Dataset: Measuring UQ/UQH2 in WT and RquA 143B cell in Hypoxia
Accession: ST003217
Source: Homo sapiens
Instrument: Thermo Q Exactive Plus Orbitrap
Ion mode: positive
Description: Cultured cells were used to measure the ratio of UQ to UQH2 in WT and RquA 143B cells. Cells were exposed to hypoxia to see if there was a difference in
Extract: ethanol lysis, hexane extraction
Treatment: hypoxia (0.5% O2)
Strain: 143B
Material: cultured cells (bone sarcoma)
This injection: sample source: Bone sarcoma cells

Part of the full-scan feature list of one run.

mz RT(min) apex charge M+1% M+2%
677.422 4.43 5.7e4 - - -
649.399 4.43 1.1e5 1 40 -
695.455 4.43 3.8e4 - - -
663.453 4.43 1.1e5 1 41 -
856.733 4.43 4.7e4 - - -
638.647 4.43 3.9e4 - - -
680.479 4.43 3.8e4 - - -
855.748 4.44 9.1e4 - - -
653.548 4.44 6.3e4 1 59 -
623.426 4.44 4.0e4 - - -
640.635 4.44 7.9e4 - - -
737.562 4.44 6.4e4 - - -
644.632 4.44 5.0e4 - - -
694.568 4.44 1.7e5 - - -
664.566 4.44 1.1e5 - - -
661.542 4.44 1.1e5 - - -
635.525 4.44 8.2e4 - - -
709.540 4.44 7.7e4 - - -
846.634 4.45 1.7e5 - - -
872.695 4.45 8.2e4 - - -
832.991 4.45 7.5e4 - - -
643.586 4.45 6.9e4 - - -
832.334 4.45 6.2e4 - - -
884.605 4.45 4.5e4 - - -
621.546 4.45 3.9e4 - - -
624.561 4.45 1.2e5 1 38 -
788.910 4.45 5.5e4 - - -
664.574 4.45 1.3e5 - - -
665.568 4.45 5.9e4 - - -
711.552 4.45 4.2e4 - - -
865.663 4.45 1.5e5 - - -
829.691 4.45 1.3e5 - - -
973.742 4.45 1.1e5 - - -
841.635 4.45 1.1e5 - - -
627.626 4.45 7.1e4 - - -
656.640 4.45 5.5e4 - - -
639.514 4.45 5.3e4 - - -
685.433 4.45 3.9e4 - - -
709.548 4.45 7.0e4 - - -
678.516 4.45 5.9e4 - - -
737.575 4.45 6.1e4 - - -
672.598 4.45 4.5e4 - - -
916.685 4.45 4.0e4 - - -
920.705 4.46 1.2e5 - - -
854.691 4.46 8.9e4 - - -
723.605 4.46 8.8e4 - - -
615.405 4.46 7.9e4 - - -
968.711 4.46 6.0e4 - - -
607.564 4.46 5.2e4 - - -
615.492 4.46 4.8e4 - - -
633.507 4.46 1.5e5 1 53 -
869.686 4.46 1.2e5 - - -
659.609 4.46 6.7e4 - - -
637.482 4.46 6.1e4 - - -
606.624 4.46 5.5e4 - - -
895.692 4.46 9.2e4 - - -
947.722 4.46 5.9e4 - - -
712.527 4.46 5.7e4 - - -
954.719 4.46 5.7e4 - - -
896.703 4.46 1.0e5 - - -
746.878 4.46 5.1e4 - - -
888.653 4.47 1.5e5 - - -
994.724 4.47 1.2e5 1 74 -
918.693 4.47 1.1e5 1 62 -
697.569 4.47 4.4e4 - - -
831.559 4.47 4.8e4 - - -
891.708 4.47 1.7e5 - - -
877.703 4.47 9.0e4 - - -
897.712 4.47 8.1e4 - - -
829.688 4.47 1.5e5 - - -
921.711 4.47 8.0e4 - - -
944.707 4.47 7.1e4 - - -
655.566 4.47 5.4e4 - - -
804.571 4.48 1.7e5 - - -
874.670 4.48 7.7e4 - - -
879.709 4.48 7.5e4 - - -
869.675 4.48 1.4e5 - - -
894.693 4.48 1.1e5 - - -
994.716 4.48 9.9e4 - - -
946.722 4.48 8.3e4 - - -
606.555 4.48 1.3e5 1 49 -
827.682 4.48 1.3e5 - - -
725.549 4.48 9.8e4 - - -
627.631 4.48 8.3e4 - - -
629.631 4.48 7.9e4 - - -
886.646 4.48 7.3e4 - - -
764.628 4.48 1.2e5 - - -
664.610 4.48 3.8e4 - - -
868.681 4.48 1.4e5 - - -
731.565 4.48 8.8e4 - - -
998.734 4.48 5.9e4 - - -
600.522 4.48 4.8e4 - - -
878.711 4.49 9.9e4 - - -
751.549 4.49 4.9e4 - - -
972.740 4.49 1.5e5 - - -
702.545 4.49 1.3e5 - - -
723.609 4.49 1.1e5 - - -
885.643 4.49 1.0e5 - - -
876.673 4.49 1.0e5 - - -
669.544 4.49 9.0e4 - - -
